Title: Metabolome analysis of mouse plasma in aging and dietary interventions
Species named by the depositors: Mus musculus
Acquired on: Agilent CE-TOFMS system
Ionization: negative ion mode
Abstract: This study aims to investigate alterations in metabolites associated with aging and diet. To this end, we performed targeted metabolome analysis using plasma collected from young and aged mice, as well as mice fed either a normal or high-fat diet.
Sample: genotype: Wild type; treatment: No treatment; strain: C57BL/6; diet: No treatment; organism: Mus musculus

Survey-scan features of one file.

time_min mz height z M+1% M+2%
17.27 59.842 9.1e3 - - -
17.27 119.955 6.6e3 - - -
17.27 58.941 4.4e3 - - -
17.28 92.133 1.1e4 - - -
17.28 58.878 4.2e3 - - -
17.29 106.025 1.7e3 - - -
17.30 92.313 3.5e3 - - -
17.31 60.148 8.5e3 - - -
17.31 58.682 4.0e3 - - -
17.31 60.935 2.5e3 - - -
17.31 118.882 1.6e3 - - -
17.32 60.338 4.9e3 - - -
17.32 121.323 1.9e3 - - -
17.32 118.533 1.8e3 - - -
17.34 59.630 1.6e4 - - -
17.34 120.173 7.3e3 - - -
17.35 58.820 4.1e3 - - -
17.35 120.792 2.8e3 - - -
17.35 61.400 1.9e3 - - -
17.36 194.984 2.2e3 - - -
17.37 61.737 1.5e3 - - -
17.38 58.802 4.3e3 - - -
17.38 61.277 2.2e3 - - -
17.39 682.030 1.5e3 - - -
17.40 121.304 2.0e3 - - -
17.41 120.818 2.7e3 - - -
17.44 118.053 1.8e3 - - -
17.46 120.971 2.5e3 - - -
17.46 137.048 2.1e3 - - -
17.46 121.355 2.1e3 - - -
17.47 60.405 4.5e3 - - -
17.47 124.035 1.7e3 - - -
17.49 144.991 2.1e3 - - -
17.49 61.655 1.6e3 - - -
17.51 92.218 4.6e3 - - -
17.53 119.860 7.9e3 - - -
17.53 60.650 3.4e3 - - -
17.54 58.820 4.2e3 - - -
17.54 121.349 1.9e3 - - -
17.55 92.191 4.9e3 - - -
17.55 94.015 4.6e3 - - -
17.55 121.310 2.0e3 - - -
17.56 118.673 1.6e3 - - -
17.58 60.093 1.0e4 - - -
17.58 61.313 2.1e3 - - -
17.59 58.852 4.1e3 - - -
17.59 118.616 1.6e3 - - -
17.60 118.401 1.9e3 - - -
17.60 118.477 1.8e3 - - -
17.61 120.409 4.5e3 - - -
17.61 123.993 1.9e3 - - -
17.64 92.313 3.4e3 - - -
17.64 120.971 2.5e3 - - -
17.64 61.888 1.5e3 - - -
17.65 682.023 1.6e3 - - -
17.66 94.018 4.4e3 - - -
17.66 194.989 2.0e3 - - -
17.66 118.933 1.7e3 - - -
17.68 61.473 1.8e3 - - -
17.68 92.660 1.5e3 - - -
17.69 92.147 1.1e4 - - -
17.69 59.932 7.8e3 - - -
17.69 61.090 3.0e3 - - -
17.70 60.292 5.7e3 - - -
17.70 60.383 4.6e3 - - -
17.73 92.133 1.1e4 - - -
17.73 344.977 1.6e3 - - -
17.74 121.143 2.8e3 - - -
17.74 118.451 1.8e3 - - -
17.74 117.959 1.5e3 - - -
17.75 59.725 1.2e4 - - -
17.75 122.046 2.7e3 - - -
17.75 144.996 2.0e3 - - -
17.76 122.041 2.6e3 - - -
17.77 120.173 7.1e3 - - -
17.77 58.518 2.5e3 - - -
17.77 194.984 2.3e3 - - -
17.77 121.374 1.9e3 - - -
17.78 119.898 7.6e3 - - -
17.78 61.309 2.1e3 - - -
17.79 59.950 7.6e3 - - -
17.79 60.745 3.2e3 - - -
17.79 61.126 2.6e3 - - -
17.79 124.036 1.8e3 - - -
17.80 92.218 4.8e3 - - -
17.80 118.730 1.7e3 - - -
17.81 60.166 6.9e3 - - -
17.81 92.162 5.8e3 - - -
17.81 60.428 4.3e3 - - -
17.84 92.147 1.1e4 - - -
17.84 60.500 4.0e3 - - -
17.84 60.795 2.9e3 - - -
17.85 60.854 2.9e3 - - -
17.85 123.990 1.9e3 - - -
17.86 61.254 2.2e3 - - -
17.87 121.432 1.9e3 - - -
17.89 61.090 3.0e3 - - -
17.89 123.993 1.8e3 - - -
17.89 118.927 1.8e3 - - -
17.91 120.306 5.1e3 - - -
17.91 194.984 2.3e3 - - -
17.91 118.375 1.9e3 - - -
17.93 119.771 9.5e3 - - -
17.95 94.015 4.8e3 - - -
17.95 123.989 1.8e3 - - -
17.95 92.627 1.6e3 - - -
17.96 119.988 6.1e3 - - -
17.96 61.436 1.9e3 - - -
17.96 118.857 1.7e3 - - -
17.98 121.285 2.0e3 - - -
17.99 61.117 2.8e3 - - -
17.99 118.540 1.8e3 - - -
18.00 60.509 4.0e3 - - -
18.02 120.173 7.4e3 - - -
18.02 60.537 3.7e3 - - -
18.02 60.790 2.8e3 - - -
18.02 157.126 1.6e3 - - -
18.04 58.972 4.3e3 - - -
18.04 118.451 1.9e3 - - -
18.04 92.599 1.7e3 - - -
18.04 89.024 1.5e3 - - -
18.06 61.172 2.5e3 - - -
18.06 118.337 2.0e3 - - -
18.06 121.355 1.9e3 - - -
18.06 121.522 1.7e3 - - -
18.06 157.126 1.6e3 - - -
18.07 119.561 1.6e4 - - -
18.07 92.314 3.2e3 - - -
18.07 106.021 2.1e3 - - -
18.07 118.489 1.9e3 - - -
18.08 92.133 1.1e4 - - -
18.08 61.427 2.0e3 - - -
18.09 61.167 2.6e3 - - -
18.10 61.090 3.1e3 - - -
18.10 60.827 2.8e3 - - -
18.10 194.984 2.3e3 - - -
18.10 123.993 1.9e3 - - -
18.10 124.035 1.8e3 - - -
18.12 60.166 7.0e3 - - -
18.12 92.291 3.7e3 - - -
18.13 121.535 1.8e3 - - -
18.14 58.754 4.3e3 - - -
18.14 58.976 4.2e3 - - -
18.15 92.133 1.1e4 - - -
18.15 144.991 2.1e3 - - -
18.15 150.043 1.6e3 - - -
18.16 60.410 4.5e3 - - -
18.16 92.229 4.5e3 - - -
18.17 59.873 8.8e3 - - -
18.17 60.383 4.8e3 - - -
18.19 61.409 1.9e3 - - -
18.19 294.982 1.7e3 - - -
18.20 92.191 4.9e3 - - -
18.20 121.624 1.6e3 - - -
18.22 60.419 4.6e3 - - -
18.22 121.143 2.8e3 - - -
18.22 137.043 1.5e3 - - -
18.23 60.184 6.6e3 - - -
18.23 60.890 2.7e3 - - -
18.24 123.989 1.8e3 - - -
18.25 120.173 7.0e3 - - -
18.26 59.950 7.4e3 - - -
18.26 60.500 4.1e3 - - -
18.26 194.989 2.2e3 - - -
18.26 118.249 2.0e3 - - -
18.26 121.817 1.5e3 - - -
18.28 59.787 1.1e4 - - -
18.28 120.326 5.1e3 - - -
18.28 123.993 2.0e3 - - -
18.28 118.009 1.7e3 - - -
18.28 118.933 1.7e3 - - -
18.29 62.031 2.5e3 - - -
18.30 121.253 2.2e3 - - -
18.30 61.710 1.5e3 - - -
18.32 58.776 4.2e3 - - -
18.32 58.499 2.6e3 - - -
18.33 92.133 1.2e4 - - -
18.33 119.988 6.1e3 - - -
18.33 120.447 4.1e3 - - -
18.33 92.610 1.8e3 - - -
18.33 61.532 1.8e3 - - -
18.33 121.612 1.6e3 - - -
18.34 121.355 1.9e3 - - -
18.34 121.477 1.8e3 - - -
18.34 91.036 1.8e3 - - -
18.35 92.162 6.0e3 - - -
18.35 58.691 4.0e3 - - -
18.35 60.727 3.1e3 - - -
18.35 122.042 2.6e3 - - -
18.35 92.493 2.1e3 - - -
18.37 120.555 3.5e3 - - -
18.38 92.191 5.0e3 - - -
18.38 58.727 4.2e3 - - -
18.38 120.856 2.8e3 - - -
18.38 118.249 1.9e3 - - -
18.39 61.272 2.1e3 - - -
18.40 60.166 7.0e3 - - -
18.40 58.976 4.3e3 - - -
18.42 120.345 4.6e3 - - -
18.42 120.715 3.1e3 - - -
